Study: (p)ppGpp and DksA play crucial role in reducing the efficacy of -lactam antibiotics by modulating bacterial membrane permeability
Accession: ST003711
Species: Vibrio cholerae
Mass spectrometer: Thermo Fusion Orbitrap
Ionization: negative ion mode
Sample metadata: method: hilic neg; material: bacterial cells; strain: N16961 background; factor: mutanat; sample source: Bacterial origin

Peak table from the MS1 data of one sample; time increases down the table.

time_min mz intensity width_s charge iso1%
5.32 253.8270 4.7e3 14 - -
5.35 157.0142 5.5e4 11 - -
5.35 318.7202 5.3e4 21 - -
5.35 166.9836 4.5e4 23 - -
5.35 210.9316 3.8e4 11 - -
5.35 390.6554 2.9e4 28 - -
5.35 202.9605 2.7e4 16 - -
5.35 247.0406 2.7e4 14 - -
5.35 294.1229 2.4e4 9 - -
5.35 244.7874 2.3e4 23 - -
5.35 320.7175 2.2e4 23 - -
5.35 450.6112 2.0e4 23 - -
5.35 150.0420 1.9e4 12 - -
5.35 157.9081 1.8e4 16 - -
5.35 538.5208 1.7e4 20 - -
5.35 133.0141 1.6e4 18 - -
5.35 524.5440 1.6e4 16 - -
5.35 522.5474 1.6e4 20 - -
5.35 394.6501 1.6e4 28 - -
5.35 600.4740 1.5e4 25 - -
5.35 121.9439 1.5e4 16 - -
5.35 526.5412 1.3e4 20 - -
5.35 302.0664 1.3e4 11 - -
5.35 189.8614 1.3e4 11 - -
5.35 656.4358 1.2e4 12 - -
5.35 452.6088 1.2e4 20 - -
5.35 388.6581 1.1e4 28 - -
5.35 528.5387 1.0e4 14 - -
5.35 204.9575 9.9e3 18 - -
5.35 658.4330 9.8e3 20 - -
5.35 748.3394 9.8e3 16 - -
5.35 286.7723 9.7e3 14 - -
5.35 304.7433 9.2e3 14 - -
5.35 372.2143 9.1e3 23 - -
5.35 972.1345 9.1e3 23 - -
5.35 462.5928 8.2e3 37 - -
5.35 596.4800 8.0e3 25 - -
5.35 602.4714 7.6e3 25 - -
5.35 506.5734 7.4e3 12 - -
5.35 154.8686 7.2e3 32 - -
5.35 201.1132 5.9e3 55 - -
5.35 750.3366 5.7e3 9 - -
5.35 258.8192 5.1e3 11 - -
5.35 200.1737 4.6e3 25 - -
5.38 158.8466 5.1e4 27 - -
5.38 96.9220 5.0e4 11 - -
5.38 234.9759 4.8e4 41 - -
5.38 112.8959 4.7e4 25 - -
5.38 242.7903 4.6e4 23 - -
5.38 300.7490 4.4e4 12 - -
5.38 201.8020 4.0e4 29 - -
5.38 142.0201 3.8e4 16 1 15
5.38 144.8696 3.8e4 14 - -
5.38 218.1034 3.7e4 14 - -
5.38 402.1174 3.6e4 12 - -
5.38 302.7462 3.5e4 11 - -
5.38 434.2663 3.4e4 36 - -
5.38 134.8660 3.3e4 11 - -
5.38 265.1481 3.3e4 9 - -
5.38 146.8666 3.3e4 20 - -
5.38 132.8862 3.2e4 11 - -
5.38 240.7933 3.2e4 20 - -
5.38 374.2451 3.0e4 18 - -
5.38 298.7520 2.7e4 12 - -
5.38 155.9110 2.7e4 21 - -
5.38 136.8630 2.7e4 7 - -
5.38 379.0829 2.7e4 11 - -
5.38 176.8433 2.7e4 9 1 20
5.38 310.0701 2.7e4 11 - -
5.38 70.9459 2.5e4 11 - -
5.38 473.2184 2.4e4 11 - -
5.38 231.9786 2.4e4 9 - -
5.38 170.8292 2.3e4 9 - -
5.38 147.0298 2.3e4 11 - -
5.38 168.8575 2.3e4 16 - -
5.38 102.0559 2.3e4 11 - -
5.38 226.8163 2.1e4 12 - -
5.38 376.6787 2.1e4 16 - -
5.38 187.0724 2.0e4 11 - -
5.38 174.0407 2.0e4 14 - -
5.38 193.8156 1.9e4 43 - -
5.38 72.9429 1.7e4 14 - -
5.38 374.6816 1.7e4 16 - -
5.38 288.1567 1.7e4 14 - -
5.38 339.2001 1.5e4 11 - -
5.38 152.8836 1.5e4 9 - -
5.38 224.8193 1.5e4 14 - -
5.38 132.0301 1.4e4 18 - -
5.38 194.9059 1.3e4 25 - -
5.38 229.0486 1.3e4 9 - -
5.38 180.8400 1.3e4 11 - -
5.38 168.9141 1.2e4 39 - -
5.38 294.7320 1.2e4 25 - -
5.38 156.0432 1.1e4 14 - -
5.38 670.4131 8.6e3 18 - -
5.38 173.0042 8.4e3 16 - -
5.38 374.2221 8.0e3 12 - -
5.38 584.5003 7.8e3 11 - -
5.38 152.9365 7.5e3 11 - -
5.38 584.1930 6.5e3 9 - -
